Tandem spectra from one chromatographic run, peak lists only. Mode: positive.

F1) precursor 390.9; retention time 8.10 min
148.9 [939]
157.3 [263]
166.6 [999]
189.5 [102]
260.3 [197]
278.8 [706]
312.8 [81]
336.4 [118]
353.3 [60]
354.3 [312]

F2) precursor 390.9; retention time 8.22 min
149.0 [999]
166.0 [112]
166.8 [522]
189.4 [149]
260.4 [362]
265.7 [92]
278.7 [589]
341.0 [130]
368.1 [105]
372.4 [265]

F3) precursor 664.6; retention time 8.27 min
330.7 [999]
332.8 [51]
527.8 [158]
552.1 [44]
618.4 [123]
619.3 [63]

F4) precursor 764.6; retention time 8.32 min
276.6 [203]
547.4 [65]
718.0 [312]
718.6 [683]
726.8 [81]
735.3 [277]
736.3 [123]
758.0 [293]
759.3 [999]

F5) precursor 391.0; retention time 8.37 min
148.9 [999]
149.6 [145]
166.7 [372]
257.9 [138]
278.7 [727]
331.4 [102]
340.1 [178]
357.7 [97]
358.5 [107]
388.3 [152]

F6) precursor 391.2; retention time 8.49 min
148.9 [999]
166.7 [672]
183.1 [68]
260.4 [230]
277.6 [79]
278.7 [690]
352.7 [69]
356.9 [52]
367.4 [71]
368.2 [179]

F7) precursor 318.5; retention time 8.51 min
175.0 [72]
215.5 [292]
235.2 [98]
240.6 [999]
256.0 [75]
258.6 [91]
278.7 [132]
280.9 [799]
281.6 [23]
318.5 [54]

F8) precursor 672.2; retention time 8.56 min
227.5 [31]
346.2 [26]
369.2 [69]
400.7 [37]
445.1 [180]
460.0 [77]
493.8 [37]
554.9 [266]
573.0 [999]

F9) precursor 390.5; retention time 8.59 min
148.9 [770]
166.9 [425]
278.5 [999]
312.7 [223]
339.8 [453]
352.6 [536]
358.2 [752]
359.2 [238]
361.9 [605]
372.0 [558]

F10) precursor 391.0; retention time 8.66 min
133.8 [255]
148.9 [769]
166.7 [460]
189.9 [226]
260.5 [190]
278.8 [999]
361.5 [122]
363.8 [179]
371.8 [120]
372.8 [391]

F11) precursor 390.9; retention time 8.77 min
149.0 [999]
166.6 [481]
189.7 [83]
260.7 [65]
277.2 [95]
278.6 [727]
353.5 [122]
357.9 [104]
361.8 [219]
363.6 [237]

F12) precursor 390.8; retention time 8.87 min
141.6 [110]
149.0 [999]
149.7 [54]
166.8 [398]
260.1 [153]
278.6 [504]
353.6 [360]
354.2 [145]
357.9 [136]
361.7 [189]

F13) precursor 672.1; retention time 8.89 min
227.8 [134]
344.6 [60]
345.9 [128]
440.8 [36]
445.0 [643]
523.9 [110]
529.7 [483]
555.1 [999]
572.9 [968]
611.3 [58]

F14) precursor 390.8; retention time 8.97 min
134.1 [91]
145.1 [61]
149.0 [999]
164.4 [84]
166.8 [146]
218.8 [169]
221.0 [81]
260.5 [77]
278.6 [419]
361.8 [397]

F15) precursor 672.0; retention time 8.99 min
345.1 [67]
444.8 [236]
531.8 [34]
555.0 [448]
573.0 [999]
644.0 [75]

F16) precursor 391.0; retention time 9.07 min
142.9 [125]
148.9 [999]
159.6 [112]
166.7 [938]
260.3 [229]
278.6 [640]
340.9 [163]
342.7 [147]
357.9 [143]
372.9 [276]

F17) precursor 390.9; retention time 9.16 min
148.9 [961]
166.6 [571]
189.4 [232]
278.8 [435]
312.7 [139]
331.9 [187]
336.6 [158]
363.7 [172]
371.9 [999]
373.1 [359]

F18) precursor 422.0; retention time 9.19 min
144.0 [12]
159.1 [11]
259.0 [17]
300.1 [37]
340.2 [14]
355.0 [14]
372.0 [899]
390.1 [999]
404.0 [290]

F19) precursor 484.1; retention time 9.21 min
336.9 [139]
350.7 [157]
353.0 [207]
369.2 [261]
370.8 [123]
385.0 [94]
402.9 [999]
404.0 [110]
433.9 [105]
466.0 [124]

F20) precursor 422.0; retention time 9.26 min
140.0 [10]
154.9 [46]
177.7 [15]
229.9 [13]
284.9 [13]
339.9 [56]
372.0 [921]
390.0 [999]
404.1 [282]

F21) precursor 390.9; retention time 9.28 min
132.5 [300]
149.0 [999]
166.6 [559]
189.5 [146]
259.5 [246]
260.6 [471]
278.6 [773]
353.5 [118]
371.8 [974]
373.1 [746]

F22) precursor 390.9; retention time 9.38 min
111.1 [153]
149.0 [999]
166.6 [229]
230.1 [67]
260.4 [116]
278.1 [66]
278.7 [208]
362.9 [76]
371.9 [112]
372.8 [74]

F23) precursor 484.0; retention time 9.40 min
265.6 [98]
326.5 [95]
336.7 [226]
355.3 [93]
371.0 [91]
402.9 [999]
426.5 [125]
435.9 [188]
451.8 [181]
465.9 [261]

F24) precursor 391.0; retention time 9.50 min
148.8 [999]
149.6 [83]
166.7 [785]
169.3 [136]
189.2 [214]
260.4 [336]
275.0 [105]
278.5 [678]
363.8 [167]
372.1 [243]

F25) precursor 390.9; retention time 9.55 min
111.9 [74]
149.0 [999]
166.8 [559]
278.6 [588]
310.8 [108]
330.6 [148]
358.1 [131]
372.1 [87]
374.0 [138]
391.1 [92]

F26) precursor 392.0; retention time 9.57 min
112.6 [244]
148.9 [999]
166.7 [640]
278.4 [258]
279.2 [241]
355.4 [846]
363.9 [202]
368.3 [683]
373.3 [184]
385.8 [592]

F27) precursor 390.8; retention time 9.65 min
112.6 [84]
148.9 [440]
166.7 [677]
189.5 [142]
233.7 [106]
260.3 [272]
278.6 [999]
353.3 [68]
354.8 [40]
362.1 [41]

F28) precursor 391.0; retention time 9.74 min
133.7 [74]
148.9 [999]
166.7 [336]
189.4 [66]
250.2 [110]
256.0 [68]
260.1 [191]
278.8 [783]
312.7 [89]
373.1 [127]

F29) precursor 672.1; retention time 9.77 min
345.2 [59]
346.1 [74]
419.5 [42]
444.8 [331]
460.0 [78]
555.0 [490]
556.8 [53]
573.0 [999]
580.4 [268]
591.2 [52]

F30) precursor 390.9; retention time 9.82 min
148.9 [999]
166.8 [492]
189.0 [134]
189.8 [171]
260.4 [131]
278.7 [987]
330.4 [91]
348.3 [84]
371.9 [119]
372.9 [130]

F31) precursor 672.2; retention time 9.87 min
421.8 [38]
431.1 [65]
445.1 [220]
459.5 [37]
554.9 [530]
573.1 [999]
603.7 [59]
628.2 [37]

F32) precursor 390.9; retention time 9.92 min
147.9 [74]
149.0 [999]
165.2 [65]
166.7 [390]
189.5 [78]
261.7 [112]
278.6 [288]
353.4 [75]
363.8 [53]
371.9 [460]

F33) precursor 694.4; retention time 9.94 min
479.8 [290]
482.1 [296]
483.2 [62]
558.6 [93]
577.2 [303]
578.1 [241]
595.0 [727]
595.9 [852]
642.5 [283]
694.1 [999]

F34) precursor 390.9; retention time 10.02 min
112.7 [97]
148.9 [999]
166.7 [359]
189.6 [67]
259.0 [50]
260.2 [70]
278.6 [690]
353.3 [34]
367.7 [31]
372.1 [167]

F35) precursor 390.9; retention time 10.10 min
112.9 [66]
149.0 [745]
166.7 [232]
189.0 [41]
260.4 [169]
278.7 [999]
330.5 [50]
352.5 [53]
371.9 [170]
387.3 [45]

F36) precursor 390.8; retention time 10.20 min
149.0 [320]
155.6 [85]
166.7 [572]
258.6 [58]
260.2 [229]
278.7 [999]
353.4 [141]
372.0 [488]
373.2 [238]
390.6 [122]

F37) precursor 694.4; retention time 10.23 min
472.3 [129]
482.2 [51]
483.0 [200]
544.9 [141]
577.0 [415]
578.1 [197]
594.9 [999]
596.1 [605]
649.5 [71]
694.3 [809]

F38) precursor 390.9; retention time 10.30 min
112.7 [110]
148.8 [999]
166.8 [581]
189.8 [126]
230.8 [149]
260.2 [190]
278.5 [567]
304.0 [117]
354.5 [137]
372.0 [103]

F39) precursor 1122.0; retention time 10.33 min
420.9 [55]
571.9 [23]
778.0 [442]
779.0 [187]
857.5 [71]
877.8 [283]
890.0 [393]
990.0 [999]
990.8 [73]
1121.8 [16]

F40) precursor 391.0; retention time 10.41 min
144.9 [146]
149.0 [999]
166.6 [557]
189.8 [97]
260.1 [92]
278.8 [286]
352.8 [42]
363.7 [80]
373.1 [133]
385.3 [43]

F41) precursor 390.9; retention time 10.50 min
112.6 [141]
148.9 [999]
149.8 [77]
166.6 [285]
189.4 [293]
260.7 [83]
278.6 [740]
346.3 [76]
353.2 [81]
362.5 [63]

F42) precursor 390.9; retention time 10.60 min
148.9 [999]
166.7 [585]
188.7 [169]
190.7 [78]
260.3 [113]
278.7 [548]
351.7 [77]
353.4 [88]
357.9 [85]
372.6 [112]

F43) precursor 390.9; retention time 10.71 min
148.2 [36]
148.9 [999]
166.7 [237]
189.7 [233]
260.5 [233]
278.8 [652]
313.0 [54]
353.2 [82]
359.3 [56]

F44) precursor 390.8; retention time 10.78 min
148.9 [999]
166.7 [624]
189.6 [441]
242.3 [74]
245.9 [68]
260.4 [84]
278.7 [589]
353.3 [142]
362.8 [84]
372.3 [87]

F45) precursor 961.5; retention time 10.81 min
475.9 [487]
538.0 [306]
742.7 [300]
759.2 [280]
837.0 [472]
838.0 [793]
865.1 [999]
897.0 [721]
897.8 [587]
899.1 [441]

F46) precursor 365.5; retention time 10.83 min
307.9 [103]
324.5 [130]
340.7 [118]
342.0 [83]
363.3 [107]
365.4 [999]

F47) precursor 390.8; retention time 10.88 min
148.8 [999]
166.7 [761]
189.3 [142]
259.9 [168]
278.1 [87]
278.7 [335]
295.6 [67]
352.6 [61]
371.8 [70]
373.1 [83]

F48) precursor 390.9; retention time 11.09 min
149.1 [999]
166.7 [72]
189.4 [39]
260.7 [147]
267.7 [36]
278.7 [759]
279.7 [71]
330.1 [58]
373.1 [90]
385.6 [227]

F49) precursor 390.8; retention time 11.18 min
112.5 [67]
148.8 [999]
166.6 [543]
189.0 [37]
189.6 [183]
260.6 [58]
278.7 [758]
354.4 [47]
358.9 [24]
367.3 [31]

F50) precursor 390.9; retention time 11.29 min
148.9 [979]
166.8 [474]
189.4 [233]
260.3 [308]
278.7 [999]
291.3 [108]
344.3 [134]
352.8 [197]
354.5 [258]
361.7 [168]

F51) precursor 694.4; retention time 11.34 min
307.0 [169]
482.1 [705]
483.1 [270]
549.4 [210]
561.6 [226]
577.1 [479]
578.4 [333]
595.1 [544]
596.1 [584]
694.1 [999]

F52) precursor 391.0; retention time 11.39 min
134.0 [69]
149.1 [999]
166.7 [209]
189.5 [75]
260.4 [210]
278.7 [442]
315.4 [108]
317.6 [274]
361.6 [153]
362.3 [84]

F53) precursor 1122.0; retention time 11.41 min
574.0 [208]
666.0 [75]
679.1 [78]
766.6 [57]
778.0 [149]
877.4 [213]
878.3 [879]
890.7 [100]
989.8 [999]
1121.7 [33]

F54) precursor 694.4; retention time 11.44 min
481.9 [641]
483.0 [46]
532.3 [95]
576.7 [120]
577.5 [302]
595.0 [275]
595.8 [162]
622.0 [128]
694.1 [999]

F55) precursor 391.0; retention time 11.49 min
149.0 [999]
166.8 [192]
189.5 [64]
242.6 [36]
259.5 [27]
260.4 [160]
278.6 [527]
354.3 [49]
361.8 [59]
363.5 [94]

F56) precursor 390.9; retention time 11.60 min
149.0 [999]
166.7 [441]
179.9 [47]
189.3 [94]
243.6 [46]
260.6 [71]
278.7 [420]
312.1 [170]
353.2 [48]
371.6 [104]

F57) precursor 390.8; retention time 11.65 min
112.5 [137]
148.9 [999]
166.6 [424]
259.6 [109]
260.7 [60]
278.7 [288]
352.6 [126]
353.8 [67]
357.9 [121]
371.9 [86]

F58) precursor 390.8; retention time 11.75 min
149.0 [999]
166.8 [434]
189.8 [27]
260.4 [250]
278.5 [496]
307.6 [192]
322.6 [132]
345.9 [30]
352.0 [202]
358.2 [38]

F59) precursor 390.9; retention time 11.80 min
117.3 [66]
149.0 [999]
166.5 [767]
258.7 [52]
260.6 [384]
278.6 [810]
312.8 [43]
319.0 [44]
341.0 [41]
362.1 [71]

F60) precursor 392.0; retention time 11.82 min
133.9 [137]
148.9 [597]
166.8 [797]
167.8 [344]
206.7 [155]
260.4 [368]
278.7 [999]
279.7 [204]
355.8 [197]
368.4 [156]

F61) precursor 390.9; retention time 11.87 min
120.9 [76]
148.9 [999]
166.7 [397]
260.5 [209]
278.8 [826]
321.5 [410]
347.0 [86]
351.2 [64]
352.1 [105]
362.9 [79]

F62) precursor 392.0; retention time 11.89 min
148.9 [999]
149.9 [198]
166.7 [566]
260.1 [104]
261.5 [90]
278.6 [932]
354.0 [88]
355.4 [215]
363.7 [91]
368.4 [374]

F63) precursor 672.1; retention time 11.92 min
227.4 [79]
341.0 [230]
345.0 [76]
445.2 [280]
554.7 [999]
573.0 [570]
591.1 [20]
634.4 [81]
644.2 [88]
662.8 [132]

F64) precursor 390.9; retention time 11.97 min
148.9 [999]
166.8 [391]
189.5 [79]
244.9 [69]
260.3 [124]
278.7 [434]
353.7 [84]
361.9 [152]
363.9 [74]
391.0 [45]

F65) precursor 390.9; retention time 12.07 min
111.1 [44]
149.0 [999]
166.7 [634]
278.6 [671]
288.9 [121]
289.6 [36]
339.9 [36]
340.8 [307]
372.0 [444]
386.6 [72]

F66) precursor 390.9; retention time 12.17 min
134.1 [73]
148.9 [999]
166.8 [558]
169.6 [81]
189.4 [99]
207.4 [109]
260.6 [190]
278.6 [578]
358.2 [100]
363.8 [95]

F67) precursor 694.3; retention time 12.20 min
338.8 [202]
481.9 [183]
483.1 [323]
487.7 [142]
577.1 [540]
579.7 [257]
595.0 [828]
622.0 [59]
677.1 [109]
694.1 [999]

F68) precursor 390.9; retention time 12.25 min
149.0 [999]
166.6 [439]
189.0 [497]
189.6 [183]
278.6 [809]
312.7 [64]
353.5 [121]
363.9 [112]
367.7 [247]
372.1 [179]

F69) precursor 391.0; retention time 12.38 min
148.9 [999]
166.7 [371]
256.7 [142]
278.7 [791]
353.7 [181]
354.6 [120]
361.8 [456]
362.8 [340]
363.7 [157]
390.8 [203]

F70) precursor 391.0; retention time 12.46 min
148.9 [999]
166.7 [498]
278.7 [711]
288.8 [254]
316.6 [841]
318.0 [500]
318.9 [277]
353.0 [736]
354.8 [385]
355.8 [392]

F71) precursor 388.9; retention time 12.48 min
208.0 [30]
225.9 [33]
229.9 [37]
246.6 [96]
253.1 [39]
289.0 [311]
317.0 [481]
317.7 [67]
352.8 [999]
353.9 [64]

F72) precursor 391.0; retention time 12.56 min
148.9 [197]
260.5 [121]
288.9 [514]
291.1 [171]
316.9 [568]
318.0 [307]
319.0 [234]
352.9 [330]
353.9 [319]
354.9 [999]

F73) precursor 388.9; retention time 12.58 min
229.0 [64]
246.9 [57]
248.6 [30]
289.1 [463]
289.9 [113]
317.0 [489]
318.0 [51]
351.2 [25]
352.9 [999]
353.9 [159]

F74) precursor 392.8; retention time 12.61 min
149.1 [254]
282.2 [507]
290.7 [259]
318.8 [418]
354.3 [838]
355.1 [999]
356.1 [319]
356.9 [974]
369.3 [225]
373.9 [260]

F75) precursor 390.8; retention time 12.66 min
148.7 [800]
166.6 [655]
278.5 [871]
289.1 [375]
290.6 [563]
316.9 [876]
318.3 [437]
353.0 [566]
353.9 [268]
354.9 [999]

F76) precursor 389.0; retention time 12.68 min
191.2 [121]
288.7 [280]
290.0 [89]
306.7 [69]
316.8 [226]
317.9 [72]
351.3 [96]
352.9 [999]
354.2 [116]
361.7 [81]

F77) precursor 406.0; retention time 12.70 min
133.9 [236]
184.8 [151]
190.6 [94]
244.7 [100]
294.1 [146]
366.3 [89]
374.1 [258]
388.1 [999]
389.0 [89]
406.2 [93]

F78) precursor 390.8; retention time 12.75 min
148.9 [999]
166.5 [617]
207.7 [106]
278.7 [479]
312.6 [86]
334.2 [62]
340.0 [270]
352.7 [134]
353.7 [166]
354.8 [64]

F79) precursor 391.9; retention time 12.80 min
149.0 [999]
166.6 [547]
167.6 [101]
189.4 [155]
278.7 [363]
310.0 [161]
328.6 [150]
354.5 [145]
355.4 [307]
368.5 [70]

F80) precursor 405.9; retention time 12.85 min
119.0 [40]
134.0 [999]
134.9 [175]
208.8 [64]
242.7 [133]
243.8 [123]
244.7 [930]
376.8 [48]
377.6 [218]
387.8 [56]

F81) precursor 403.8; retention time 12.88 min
117.8 [28]
118.9 [89]
132.0 [41]
134.0 [999]
134.7 [29]
178.9 [43]
206.9 [41]
242.7 [889]
366.5 [93]
375.5 [128]

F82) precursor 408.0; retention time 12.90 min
133.9 [999]
134.9 [368]
135.9 [69]
208.7 [151]
244.7 [253]
245.7 [399]
246.7 [799]
372.1 [63]
379.7 [147]
389.9 [100]

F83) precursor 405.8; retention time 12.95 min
118.1 [64]
119.2 [35]
134.0 [921]
134.9 [50]
207.7 [32]
243.0 [103]
243.9 [52]
244.7 [999]
376.8 [141]
377.7 [107]

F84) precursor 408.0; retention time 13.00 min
133.9 [994]
134.9 [606]
210.7 [92]
244.6 [326]
245.8 [344]
246.7 [999]
308.1 [121]
371.3 [88]
378.7 [255]
379.6 [156]

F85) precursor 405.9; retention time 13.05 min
118.1 [37]
134.0 [644]
134.9 [56]
179.0 [31]
209.0 [32]
243.9 [63]
244.7 [999]
285.7 [33]
377.7 [102]
387.1 [51]

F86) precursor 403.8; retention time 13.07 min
117.9 [60]
133.9 [999]
178.8 [69]
242.7 [823]
353.5 [119]
364.8 [93]
365.5 [138]
374.9 [111]
375.7 [202]
386.1 [90]

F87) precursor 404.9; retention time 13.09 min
134.0 [999]
174.3 [54]
178.8 [54]
242.8 [699]
244.7 [305]
353.9 [70]
367.4 [68]
375.6 [140]
377.5 [56]
386.0 [51]

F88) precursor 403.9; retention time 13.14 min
117.9 [151]
119.0 [39]
133.9 [908]
229.8 [39]
242.8 [999]
365.4 [70]
366.3 [45]
375.5 [157]
376.7 [49]
386.0 [193]

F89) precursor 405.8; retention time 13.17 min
118.2 [83]
134.0 [999]
134.8 [116]
180.4 [96]
208.7 [135]
236.7 [121]
244.1 [252]
244.8 [890]
369.8 [92]
377.7 [91]

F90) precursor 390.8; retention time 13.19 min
149.0 [999]
166.8 [299]
185.4 [114]
260.0 [307]
278.7 [271]
290.0 [165]
316.9 [156]
319.0 [164]
352.8 [130]
354.7 [220]

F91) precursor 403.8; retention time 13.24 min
134.0 [691]
206.7 [63]
242.7 [999]
329.8 [96]
342.2 [70]
356.0 [43]
364.6 [50]
365.8 [91]
375.7 [106]
386.0 [227]

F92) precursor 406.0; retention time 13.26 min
134.1 [963]
135.2 [45]
180.4 [108]
242.7 [53]
244.6 [999]
262.6 [46]
368.5 [138]
376.5 [234]
387.4 [231]
388.2 [91]

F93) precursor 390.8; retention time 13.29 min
121.9 [203]
148.9 [999]
166.8 [324]
189.0 [135]
278.7 [908]
301.8 [149]
317.2 [151]
352.8 [253]
361.6 [390]
371.9 [176]

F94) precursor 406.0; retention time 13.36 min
117.9 [67]
133.9 [999]
134.9 [81]
216.6 [93]
242.7 [78]
243.8 [200]
244.7 [605]
368.2 [87]
370.1 [140]
377.0 [95]

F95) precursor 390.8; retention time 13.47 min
134.0 [130]
149.0 [999]
166.7 [453]
189.6 [90]
260.3 [235]
278.3 [547]
278.9 [169]
312.9 [452]
344.5 [124]
347.1 [140]

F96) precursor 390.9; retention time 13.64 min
109.1 [68]
148.9 [999]
166.5 [210]
189.5 [49]
259.9 [115]
267.8 [38]
278.6 [434]
345.9 [44]
353.7 [54]
355.1 [116]

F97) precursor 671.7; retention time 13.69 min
445.0 [160]
555.0 [360]
572.2 [47]
573.0 [999]

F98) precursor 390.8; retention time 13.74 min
133.7 [53]
148.9 [999]
166.5 [261]
187.3 [69]
189.3 [225]
260.2 [81]
278.7 [131]
330.1 [169]
353.6 [137]
357.6 [127]

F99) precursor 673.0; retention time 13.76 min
444.9 [234]
446.1 [140]
555.6 [27]
556.2 [891]
572.6 [999]
573.9 [191]

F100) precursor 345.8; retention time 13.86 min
134.0 [177]
134.9 [18]
188.0 [72]
218.1 [13]
218.8 [999]
219.8 [178]
314.0 [10]

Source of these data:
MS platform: LCQ Classic
Preparation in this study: Cyanobacterial extracts fractionated into nine fractions by polarity; LC-MS/MS on an LCQ Classic.
This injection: run type: standard; material: barbamide
Data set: Molecular networking as a dereplication strategy-Figure 3
